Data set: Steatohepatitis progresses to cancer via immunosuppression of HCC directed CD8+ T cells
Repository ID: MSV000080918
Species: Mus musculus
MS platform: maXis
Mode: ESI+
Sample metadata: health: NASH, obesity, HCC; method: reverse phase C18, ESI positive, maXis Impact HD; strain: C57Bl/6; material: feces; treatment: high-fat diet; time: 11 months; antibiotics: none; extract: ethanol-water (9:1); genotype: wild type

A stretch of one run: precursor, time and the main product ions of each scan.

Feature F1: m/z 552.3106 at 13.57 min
123.1167 10
142.9377 100
144.9319 8
267.1246 6
281.2117 7
298.2305 8
330.2606 11
511.2794 96
512.2841 29
513.2745 11
513.3040 14
529.3005 21
532.5120 14
550.6334 9

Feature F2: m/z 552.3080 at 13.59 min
142.9109 4
142.9376 100
144.9322 5
160.9523 5
237.2229 7
264.2645 3
291.0671 3
312.2536 5
511.2853 39
512.2953 10
521.7414 3
529.2830 6
533.5146 3
550.6211 3

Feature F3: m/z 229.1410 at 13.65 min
119.9749 41
120.9701 33
144.0834 22
145.0755 35
148.0864 28
149.0684 49
163.9603 23
186.9822 100
188.9757 39
211.1236 64

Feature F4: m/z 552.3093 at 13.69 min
89.0600 4
142.9375 100
143.9366 5
160.9495 6
169.0894 4
221.1162 4
239.1222 5
322.1987 4
511.2861 52
511.7480 4
512.2908 15
529.2866 6
550.4337 5
550.6295 9

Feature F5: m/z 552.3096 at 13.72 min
142.9372 100
160.9518 10
181.0813 3
278.2836 3
465.2424 3
511.1920 5
511.2857 60
512.2819 19
513.2925 7
529.2949 9
530.2882 5
550.0530 5
550.4356 6
550.6359 4

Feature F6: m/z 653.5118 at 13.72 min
194.1291 2
243.8692 2
259.2077 2
275.1627 4
307.2651 2
308.2659 2
330.2554 2
344.2307 3
346.2462 4
348.2516 3
651.3833 2
651.4946 29
651.9232 3
653.5126 100

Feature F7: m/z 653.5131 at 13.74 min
242.8637 3
275.1613 6
282.2806 4
330.2472 3
344.2349 4
346.2478 9
347.2549 3
348.2589 4
555.3607 3
638.6163 4
650.5641 5
651.4973 41
651.5966 4
653.5136 100

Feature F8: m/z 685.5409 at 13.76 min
101.0675 4
102.1262 2
223.1267 3
264.2681 3
282.2781 7
445.3618 3
631.4663 4
664.6171 4
665.6305 3
682.5419 4
682.6329 10
683.5295 13
683.6485 3
685.5388 100

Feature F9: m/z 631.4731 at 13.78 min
267.1338 27
324.2003 30
362.1874 12
418.2539 8
474.3094 24
530.3791 17
586.4364 44
587.4423 13
628.4836 11
628.7596 15
629.0991 26
629.4361 20
629.5157 25
631.4669 100

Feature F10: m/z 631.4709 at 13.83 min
267.1331 16
324.2081 20
325.2002 5
560.5039 9
561.5087 4
628.0797 5
628.4211 5
628.5024 7
628.7405 6
629.0861 5
629.4553 12
629.5152 41
629.7581 3
631.4705 100

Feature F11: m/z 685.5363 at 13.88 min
232.9125 3
323.1981 3
560.5038 8
561.5071 4
613.4285 5
646.4422 3
647.4423 4
647.7717 3
650.5201 3
659.7440 3
682.1074 4
682.6136 3
683.5269 13
685.5363 100

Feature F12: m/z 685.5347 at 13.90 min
125.0696 2
263.1585 4
324.1997 5
351.2222 2
615.4774 2
629.5231 2
631.4626 9
633.4736 2
664.6260 2
667.7812 2
681.5466 3
682.5383 3
683.4941 8
685.5339 100

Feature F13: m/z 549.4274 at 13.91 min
142.9368 63
208.2085 11
219.1742 15
242.1619 37
329.2473 59
330.2479 100
331.2625 51
332.2682 15
493.3683 25
511.2953 44
528.4826 22
529.2914 15
546.5131 21
547.3355 15

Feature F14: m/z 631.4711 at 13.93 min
109.1009 5
227.0961 5
267.1322 6
324.2023 26
325.2079 11
418.3729 5
447.2950 5
517.4340 6
628.4217 5
628.4982 25
628.7607 4
629.4459 12
629.5089 57
631.4689 100

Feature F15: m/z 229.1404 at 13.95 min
119.9732 14
145.9514 6
163.9646 3
181.9735 5
184.8764 4
229.1409 100

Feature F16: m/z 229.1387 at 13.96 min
90.9763 3
119.9746 3
130.0864 5
142.9844 5
160.0315 6
186.9889 14
188.9749 5
189.1191 4
229.1401 100

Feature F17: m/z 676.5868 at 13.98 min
135.1152 17
205.1314 24
231.1607 15
307.2605 32
323.2852 18
545.3741 16
607.4667 25
615.5320 27
631.5226 24
632.5318 16
671.1174 15
673.5303 100
674.4958 18
674.5425 65

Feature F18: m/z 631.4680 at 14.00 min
267.1289 11
324.2072 12
337.2913 5
348.2578 5
417.3665 7
563.4386 6
590.4586 6
627.4999 6
628.4059 7
628.5089 27
629.0922 5
629.4390 8
629.5115 45
631.4705 100

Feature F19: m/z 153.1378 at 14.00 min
111.0559 6
153.1382 100

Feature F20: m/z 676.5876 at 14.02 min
132.1021 11
188.0800 9
217.9168 13
307.2621 31
348.2466 10
512.2842 12
603.4263 9
631.5403 9
652.9501 10
661.0954 11
673.3906 10
673.5424 100
674.5522 27
676.5871 82

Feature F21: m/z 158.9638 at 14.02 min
90.9771 100
91.9783 5
99.1046 10
158.9615 11

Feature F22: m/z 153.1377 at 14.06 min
123.0870 3
125.1056 3
150.0984 3
153.1362 100

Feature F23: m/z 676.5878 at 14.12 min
123.1162 14
164.1116 9
181.1213 12
307.2339 10
339.2514 8
389.2505 10
473.4008 9
607.4689 22
613.5195 14
615.5373 13
648.4610 9
673.5354 54
674.5385 25
676.5864 100

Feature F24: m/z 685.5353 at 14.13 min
80.8801 3
101.0687 3
243.9489 3
273.1737 4
322.7052 2
614.5151 4
643.4504 3
667.4774 2
667.8163 3
682.3456 4
682.5450 12
683.5030 8
683.5464 7
685.5409 100

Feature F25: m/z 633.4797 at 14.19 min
243.2254 5
267.1331 8
328.2386 10
473.3688 4
495.1927 4
562.5091 6
571.4958 5
616.5406 5
618.7852 7
630.5273 11
631.4003 7
631.4574 34
631.5204 42
633.4766 100

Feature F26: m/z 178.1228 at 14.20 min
91.0552 13
91.0922 16
107.0207 10
119.0491 8
132.0845 5
135.0744 13
161.0806 10
178.1202 100

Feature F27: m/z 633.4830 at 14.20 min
158.9663 3
181.1500 5
253.1977 3
263.2267 4
427.3564 3
467.8370 3
510.4840 3
540.9636 3
562.5201 7
563.5242 5
630.5101 11
631.4643 18
631.5345 23
633.4837 100

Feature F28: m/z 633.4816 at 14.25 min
175.1494 5
222.8748 6
258.2316 4
348.2661 4
562.5130 4
563.4564 3
563.5142 4
594.4884 4
614.5565 4
629.5018 8
630.5156 21
631.4579 23
631.5257 17
633.4840 100

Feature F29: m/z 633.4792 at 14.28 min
101.0743 3
158.9634 3
226.9529 2
313.2740 2
325.2208 2
358.3223 2
565.4539 2
576.2531 2
592.4949 2
615.5292 2
630.5143 11
631.4722 15
631.5278 14
633.4825 100

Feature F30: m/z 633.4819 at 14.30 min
103.9827 2
235.9175 2
245.1924 2
267.1290 3
324.2003 5
325.2230 2
418.0545 2
565.4618 4
566.4620 3
629.5222 2
630.5194 8
631.4607 10
631.5299 18
633.4797 100

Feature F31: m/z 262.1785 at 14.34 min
90.9749 5
123.0692 8
152.9834 7
175.0994 5
187.0994 10
191.0601 5
194.0096 5
219.9933 5
220.8675 7
237.9934 4
238.8724 5
247.0982 7
257.8871 6
262.1815 100

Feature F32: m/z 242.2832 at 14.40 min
85.0991 8
184.8895 9
242.2861 100

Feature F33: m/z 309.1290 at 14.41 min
90.9774 18
112.1084 15
131.1069 5
135.9665 11
162.9047 10
178.1669 11
181.0684 10
229.0078 14
237.1035 8
269.1588 19
307.1843 10
309.1293 100

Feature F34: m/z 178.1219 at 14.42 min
123.0881 15
155.9690 12
166.0255 10
178.1240 100

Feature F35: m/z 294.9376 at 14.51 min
80.9461 9
83.0884 11
90.9762 100
147.0791 8
158.9642 47
182.0486 8
216.1105 7
226.9505 44
233.9788 9
240.1508 13
254.0947 8
254.1345 11
292.9944 8
293.2053 7

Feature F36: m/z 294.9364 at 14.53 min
90.9771 75
99.1143 8
117.9560 8
148.9847 8
158.9629 78
168.0258 9
172.0805 10
182.9006 10
215.1206 11
226.9490 100
227.9659 13
228.9523 7
235.0307 8
278.1040 8

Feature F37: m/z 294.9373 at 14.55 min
90.9769 92
108.9863 11
151.0986 9
158.9119 7
158.9650 100
159.9653 10
168.0404 8
226.9231 10
226.9540 35
237.1082 6
238.1038 7
250.8376 8
250.8592 7
254.2901 14

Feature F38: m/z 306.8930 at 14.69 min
90.9773 100
158.9650 16
182.0092 9
195.8832 24
213.2395 12
220.8742 9
238.9040 10
240.9019 21
260.8890 11
264.8875 11
301.8631 9
304.8953 11
305.2596 9
305.3014 75

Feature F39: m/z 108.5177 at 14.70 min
87.0038 71
92.9498 15
97.0111 20
98.0148 100
106.0113 11

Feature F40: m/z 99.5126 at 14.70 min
78.9883 3
79.0011 5
83.9956 3
87.0024 7
88.0057 30
89.0023 5
92.1189 4
96.0100 3
97.0100 100
98.0112 18

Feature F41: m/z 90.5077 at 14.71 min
79.0006 18
80.9317 2
87.0047 65
88.0049 100
89.0023 13

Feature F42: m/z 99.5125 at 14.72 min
77.9994 4
79.0003 16
79.9979 3
83.0000 2
87.0034 26
87.9079 2
88.0047 54
88.0259 5
90.0778 3
92.9492 5
93.0014 2
96.0103 24
97.0094 100
98.0096 8

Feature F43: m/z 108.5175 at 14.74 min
76.9343 8
77.9983 22
86.0081 10
86.8853 6
87.0048 100
89.0080 6
95.0149 19
96.0094 80
96.9844 4
97.0078 11
97.9505 9
98.0130 31
105.0142 9
106.0147 7

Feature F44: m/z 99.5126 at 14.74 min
74.9376 4
75.9973 2
78.0002 6
78.9979 4
83.9942 3
87.0057 42
87.0379 2
88.0038 48
96.0095 34
97.0099 100
98.0080 9

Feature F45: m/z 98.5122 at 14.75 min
77.9997 20
86.0078 5
87.0042 79
87.9692 3
88.0052 15
88.9497 3
89.0058 2
92.9998 3
95.0111 17
95.0315 7
96.0094 100
97.0098 33

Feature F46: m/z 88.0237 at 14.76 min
74.9399 10
77.9993 45
86.0060 100

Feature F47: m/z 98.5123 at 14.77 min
77.9995 7
78.9985 2
82.9964 6
86.0062 11
87.0047 100
87.0962 2
88.0041 7
90.9482 4
92.1171 2
92.9502 2
95.0122 9
96.0093 84
97.0101 12

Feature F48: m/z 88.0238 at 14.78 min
77.0044 21
77.9991 89
78.9987 12
86.0066 100

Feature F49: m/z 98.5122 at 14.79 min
78.0008 12
78.9998 3
82.9978 4
86.0074 8
87.0047 100
88.0054 6
90.9482 3
95.0111 5
96.0093 65
97.0106 13

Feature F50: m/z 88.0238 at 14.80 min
77.0013 34
77.9993 22
85.9768 15
86.0078 100

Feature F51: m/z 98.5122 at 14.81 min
77.0001 2
77.9987 11
86.0077 9
87.0046 100
95.0100 7
96.0092 88

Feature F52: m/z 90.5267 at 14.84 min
77.9995 7
79.0190 2
82.9971 3
87.0046 100
88.0054 5
88.0236 3

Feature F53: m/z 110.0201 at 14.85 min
78.0002 17
86.0080 10
87.0047 100
90.0097 2
95.0123 6
96.0096 63
97.0083 3
98.0139 6
99.0134 37
99.9489 4
105.0154 5
108.0190 3

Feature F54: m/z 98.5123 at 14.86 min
77.9991 9
82.9964 3
86.0061 7
87.0049 100
90.9493 6
95.0121 4
96.0096 59
97.0094 9

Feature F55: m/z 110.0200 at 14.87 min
77.9998 10
82.9964 3
86.0073 11
87.0048 100
90.0093 3
90.9473 3
95.0119 5
96.0096 55
98.0156 7
99.0133 33
99.9473 4
105.0142 6
108.0180 4
110.0196 3

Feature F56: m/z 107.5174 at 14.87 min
84.0034 18
84.9641 16
86.0080 73
87.0054 100
93.0221 31
94.0151 24
95.0117 49
96.0136 27
97.9477 20
98.0165 14
98.9470 16

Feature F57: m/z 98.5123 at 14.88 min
78.0000 13
86.0068 5
87.0046 100
88.0067 3
90.0073 2
90.9470 5
95.0117 11
96.0095 85
97.0113 3

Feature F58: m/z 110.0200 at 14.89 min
77.9995 15
86.0072 10
87.0046 100
95.0111 3
96.0095 50
97.0105 3
98.0150 3
99.0136 38
99.9485 5
105.0147 5
110.0191 3

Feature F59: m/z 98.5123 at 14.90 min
77.9989 5
86.0065 10
87.0047 100
90.0107 3
90.9476 4
95.0128 4
96.0100 66
97.0117 2

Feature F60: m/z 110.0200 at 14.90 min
77.9997 17
86.0073 8
87.0047 100
90.9483 3
95.0120 5
96.0097 52
98.0161 4
99.0135 36
99.9482 5
105.0137 5
108.0179 4
110.0209 3

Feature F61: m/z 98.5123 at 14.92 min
77.9992 8
82.9958 3
86.0083 4
87.0047 100
88.0068 2
90.0090 3
90.9491 4
95.0118 7
96.0096 67

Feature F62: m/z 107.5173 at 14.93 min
74.9934 3
81.9998 7
86.0070 100
87.0043 18
93.0213 15
95.0122 18
95.0316 6
95.9061 5
97.0150 9
97.9518 6
99.0135 8
103.9581 5

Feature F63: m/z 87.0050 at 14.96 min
74.9389 1
77.0007 2
78.0001 10
78.9964 1
79.1070 1
79.9413 1
81.9378 2
84.9605 7
87.0050 100

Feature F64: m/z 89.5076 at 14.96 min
77.9999 12
86.0071 4
87.0048 100
88.0058 3

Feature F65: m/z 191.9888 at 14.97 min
90.9476 41
114.9680 20
130.9628 14
131.9727 26
132.9575 45
146.9729 13
148.9884 36
149.0097 17
150.9692 74
151.9463 15
164.9831 100
167.9698 18
168.9765 13
171.9893 19

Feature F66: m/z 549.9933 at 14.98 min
115.9589 14
133.9694 13
245.9345 8
246.9213 9
247.9320 22
250.9123 6
319.9347 5
517.9866 6
526.0038 5
526.9930 100
527.4932 19
527.9839 7
536.9999 5
538.5049 8

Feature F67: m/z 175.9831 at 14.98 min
84.9614 22
90.9484 42
92.9442 13
111.9856 26
129.9950 26
131.9738 29
132.9559 99
133.9290 19
149.0114 14
150.9688 100
155.9718 55
159.9711 15
168.9798 16
173.9843 91

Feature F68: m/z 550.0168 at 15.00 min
115.9587 10
133.9671 5
166.9441 4
184.9509 3
525.9913 6
526.5023 6
526.9930 100
527.4899 15
527.9958 6
537.5021 7
538.4992 79
539.0020 15
539.5045 10
540.0006 5

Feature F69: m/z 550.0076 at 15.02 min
113.9641 4
115.9599 24
133.9720 14
184.9541 4
526.0022 9
526.9971 69
527.4946 14
527.9970 6
537.5076 8
538.5073 100
539.0038 19
539.5101 9
540.0138 6
540.5084 4
